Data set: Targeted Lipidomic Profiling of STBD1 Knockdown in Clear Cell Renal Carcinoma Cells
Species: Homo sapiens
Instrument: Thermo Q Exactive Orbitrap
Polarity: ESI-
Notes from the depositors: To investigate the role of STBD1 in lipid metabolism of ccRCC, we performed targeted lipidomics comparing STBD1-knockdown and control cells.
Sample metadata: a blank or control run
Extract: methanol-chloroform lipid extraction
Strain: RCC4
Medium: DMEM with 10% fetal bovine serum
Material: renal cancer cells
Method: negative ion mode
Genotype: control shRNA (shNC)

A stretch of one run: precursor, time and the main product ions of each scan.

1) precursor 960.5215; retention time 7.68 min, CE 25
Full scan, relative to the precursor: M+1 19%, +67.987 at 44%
strong (>30%): 112.984
medium (5-30%): 327.265 369.945 431.665 793.013 883.428

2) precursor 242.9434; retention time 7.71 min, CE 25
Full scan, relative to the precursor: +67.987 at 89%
strong (>30%): 146.960 174.955
medium (5-30%): 138.898 204.792 225.150
weak (<5%): 149.889 230.160

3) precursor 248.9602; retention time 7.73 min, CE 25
strong (>30%): 112.984

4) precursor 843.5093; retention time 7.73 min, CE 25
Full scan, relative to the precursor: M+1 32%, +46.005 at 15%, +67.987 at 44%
strong (>30%): 775.525
medium (5-30%): 152.995 230.130 241.218 282.254 377.211 437.132 504.235 536.806 617.105 673.819 688.497 843.521

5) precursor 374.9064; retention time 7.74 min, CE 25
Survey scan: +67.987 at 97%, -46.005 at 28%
strong (>30%): 97.479 102.955
medium (5-30%): 83.769 87.539 90.427 324.889

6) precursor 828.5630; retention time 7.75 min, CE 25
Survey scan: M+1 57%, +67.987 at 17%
strong (>30%): 828.566
medium (5-30%): 79.991 241.012 241.216 288.292 644.945

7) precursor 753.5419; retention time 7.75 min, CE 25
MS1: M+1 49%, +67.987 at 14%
strong (>30%): 152.995 241.217 288.293 377.210 666.510
medium (5-30%): 78.958 395.221 424.285 753.544
weak (<5%): 96.968 666.623

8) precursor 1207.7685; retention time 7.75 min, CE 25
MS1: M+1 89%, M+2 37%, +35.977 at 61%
strong (>30%): 102.917 123.090 205.160 221.154 529.792 533.275 655.417 709.424 721.530 755.048 917.416 934.695 1191.108

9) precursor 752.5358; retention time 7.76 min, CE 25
strong (>30%): 152.995 241.217 287.286 377.212 665.501
medium (5-30%): 168.951 200.005 280.184 288.998 345.252

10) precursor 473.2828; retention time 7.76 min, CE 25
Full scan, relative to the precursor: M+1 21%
strong (>30%): 473.287
medium (5-30%): 108.038 114.995 232.736

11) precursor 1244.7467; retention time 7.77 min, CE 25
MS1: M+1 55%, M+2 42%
strong (>30%): 221.154 577.735 821.400
medium (5-30%): 238.190 248.282 294.164 349.423 548.710 683.815

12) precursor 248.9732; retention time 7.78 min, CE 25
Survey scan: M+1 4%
strong (>30%): 248.973
weak (<5%): 112.984

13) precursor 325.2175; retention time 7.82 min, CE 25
strong (>30%): 325.217
medium (5-30%): 143.030 163.112 279.857

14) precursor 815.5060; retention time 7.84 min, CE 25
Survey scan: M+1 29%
strong (>30%): 105.051 108.116 124.956 179.197 239.738 255.233 281.249 367.655 491.595 498.659 747.516

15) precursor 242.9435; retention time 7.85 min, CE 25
strong (>30%): 146.961 174.955
medium (5-30%): 169.107 181.159 225.149

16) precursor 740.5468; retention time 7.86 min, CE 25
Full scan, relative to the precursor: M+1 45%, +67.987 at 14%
strong (>30%): 241.217 288.293 740.546
medium (5-30%): 152.995
weak (<5%): 377.210 469.258

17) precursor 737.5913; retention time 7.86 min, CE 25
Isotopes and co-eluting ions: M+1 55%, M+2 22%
strong (>30%): 89.023 529.533 691.588
medium (5-30%): 76.891 101.023 119.034 160.832 170.832 255.234 256.237 257.229 301.218 302.219 542.723

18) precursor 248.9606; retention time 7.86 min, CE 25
strong (>30%): 112.984

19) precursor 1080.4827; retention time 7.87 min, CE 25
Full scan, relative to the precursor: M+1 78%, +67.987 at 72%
strong (>30%): 112.984 288.292 740.548
medium (5-30%): 241.217 253.855 310.953 378.944 410.126 808.535

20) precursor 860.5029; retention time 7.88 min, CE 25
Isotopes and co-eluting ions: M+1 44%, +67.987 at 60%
strong (>30%): 96.958 241.217 288.292 740.551
medium (5-30%): 106.054 152.995 318.965 577.747 577.820 702.275 860.508

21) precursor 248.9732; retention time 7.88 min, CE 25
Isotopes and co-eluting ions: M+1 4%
strong (>30%): 248.973
weak (<5%): 112.985

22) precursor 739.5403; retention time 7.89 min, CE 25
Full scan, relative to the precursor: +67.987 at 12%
strong (>30%): 241.217 287.286 739.540
medium (5-30%): 152.995
weak (<5%): 377.211 469.256

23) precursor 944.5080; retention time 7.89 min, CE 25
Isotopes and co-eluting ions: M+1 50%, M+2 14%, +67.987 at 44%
strong (>30%): 288.292 740.547
medium (5-30%): 112.985 152.995 241.217
weak (<5%): 310.953 808.532

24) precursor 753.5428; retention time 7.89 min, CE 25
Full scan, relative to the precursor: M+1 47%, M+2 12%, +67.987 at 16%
strong (>30%): 152.995 241.217 288.293 377.210 666.509
medium (5-30%): 78.957 100.923 135.094 395.221 424.284 708.100 753.539
weak (<5%): 154.966

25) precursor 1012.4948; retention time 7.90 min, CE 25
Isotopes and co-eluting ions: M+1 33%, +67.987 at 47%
strong (>30%): 112.984 288.293 740.547
medium (5-30%): 230.092 241.217 242.964 254.926 310.954 378.886 529.686 808.538
weak (<5%): 152.995 155.828 618.167 620.387

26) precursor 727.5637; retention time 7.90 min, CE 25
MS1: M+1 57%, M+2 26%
strong (>30%): 577.733
medium (5-30%): 214.171 259.725 527.628

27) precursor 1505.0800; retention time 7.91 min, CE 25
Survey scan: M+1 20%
strong (>30%): 97.476 241.217 288.293 289.297 740.546 741.552
medium (5-30%): 152.996 161.201 242.220 442.110 1057.311

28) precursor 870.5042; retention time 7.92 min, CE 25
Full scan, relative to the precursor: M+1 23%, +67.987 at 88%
strong (>30%): 328.995
medium (5-30%): 82.936 107.143 254.959 310.986 339.277 396.993 439.437 553.211 600.280 621.662
weak (<5%): 89.860 91.892 329.377

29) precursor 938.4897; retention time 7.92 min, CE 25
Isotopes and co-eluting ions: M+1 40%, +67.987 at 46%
strong (>30%): 236.949 304.936 310.986 328.997
medium (5-30%): 121.094 162.919 166.067 210.174 230.103 378.973 396.980 452.808 487.924 553.208 575.189

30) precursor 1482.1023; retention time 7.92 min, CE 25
strong (>30%): 241.218 288.293 740.547
medium (5-30%): 613.148 1298.208

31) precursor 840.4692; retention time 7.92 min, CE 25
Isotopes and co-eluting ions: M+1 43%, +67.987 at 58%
strong (>30%): 79.947 168.875 279.215 351.100 354.203 360.678 460.171 497.215 542.234 767.438 840.473
medium (5-30%): 133.954

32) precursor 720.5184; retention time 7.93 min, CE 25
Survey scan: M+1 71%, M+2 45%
strong (>30%): 241.065 304.921 330.054 439.710

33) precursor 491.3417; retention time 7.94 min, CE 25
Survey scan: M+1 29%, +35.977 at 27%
strong (>30%): 433.262
medium (5-30%): 106.962 299.274 328.816

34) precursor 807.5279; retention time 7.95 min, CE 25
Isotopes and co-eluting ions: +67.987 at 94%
strong (>30%): 241.217 287.286 739.540
medium (5-30%): 116.007 160.126 204.775 230.290

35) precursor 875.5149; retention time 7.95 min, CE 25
strong (>30%): 241.217 287.287 739.538
medium (5-30%): 398.988 488.058 669.199 692.514 737.225

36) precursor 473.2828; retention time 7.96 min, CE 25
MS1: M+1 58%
strong (>30%): 473.283
medium (5-30%): 102.981 110.139 125.122 397.447

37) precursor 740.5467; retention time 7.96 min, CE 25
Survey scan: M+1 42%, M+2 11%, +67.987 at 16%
strong (>30%): 241.217 288.293 740.547
medium (5-30%): 152.995
weak (<5%): 377.209 469.257

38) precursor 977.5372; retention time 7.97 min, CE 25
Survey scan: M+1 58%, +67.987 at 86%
strong (>30%): 241.012 909.551
medium (5-30%): 96.105 281.248 283.266 327.232 352.002 509.668 773.523 937.699

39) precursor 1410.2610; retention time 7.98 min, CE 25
strong (>30%): 132.090 134.154 219.054 253.117 451.120 1060.393 1063.839

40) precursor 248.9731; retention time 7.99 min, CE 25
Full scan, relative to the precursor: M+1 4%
strong (>30%): 248.973
weak (<5%): 112.984

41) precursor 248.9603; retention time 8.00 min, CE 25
strong (>30%): 112.984

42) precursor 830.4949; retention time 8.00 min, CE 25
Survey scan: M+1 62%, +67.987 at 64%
strong (>30%): 281.248 301.217 762.509
medium (5-30%): 112.984 242.722 257.229 314.106 377.017 478.296

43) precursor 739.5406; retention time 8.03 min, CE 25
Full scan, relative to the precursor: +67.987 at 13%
strong (>30%): 241.217 287.287 739.540
medium (5-30%): 128.979 152.995 328.014 451.252 469.240 687.547 701.804

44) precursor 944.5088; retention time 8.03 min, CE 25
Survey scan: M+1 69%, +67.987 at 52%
strong (>30%): 288.292 740.547
medium (5-30%): 88.873 112.984 241.217 261.223 362.993 442.741 487.712 518.138 577.087 622.074 753.456

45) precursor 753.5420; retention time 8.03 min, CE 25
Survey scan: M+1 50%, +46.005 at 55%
strong (>30%): 78.957 152.995 241.217 288.292 377.211 666.506
medium (5-30%): 395.220 543.125 753.541

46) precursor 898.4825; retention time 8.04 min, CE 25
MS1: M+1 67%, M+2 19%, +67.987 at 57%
strong (>30%): 301.218 762.511
medium (5-30%): 112.984 137.879 138.998 281.248 350.028 529.892 535.089 597.613

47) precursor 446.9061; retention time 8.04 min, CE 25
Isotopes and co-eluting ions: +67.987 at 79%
strong (>30%): 174.955
medium (5-30%): 79.252 92.773 93.605 183.687 204.978 242.944 374.534

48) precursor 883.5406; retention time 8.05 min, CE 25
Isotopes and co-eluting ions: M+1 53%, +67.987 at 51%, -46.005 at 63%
strong (>30%): 112.984
medium (5-30%): 180.973 687.546

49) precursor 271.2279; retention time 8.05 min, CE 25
strong (>30%): 271.227
medium (5-30%): 77.226 125.372 140.693 225.001

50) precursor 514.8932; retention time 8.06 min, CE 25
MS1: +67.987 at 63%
strong (>30%): 174.955 232.040 242.943 426.054

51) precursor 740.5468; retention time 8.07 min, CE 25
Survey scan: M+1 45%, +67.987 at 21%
strong (>30%): 241.217 288.293 289.296
medium (5-30%): 152.995 242.221 378.213 469.257
weak (<5%): 117.051 130.920 136.105 153.921 224.740 499.327
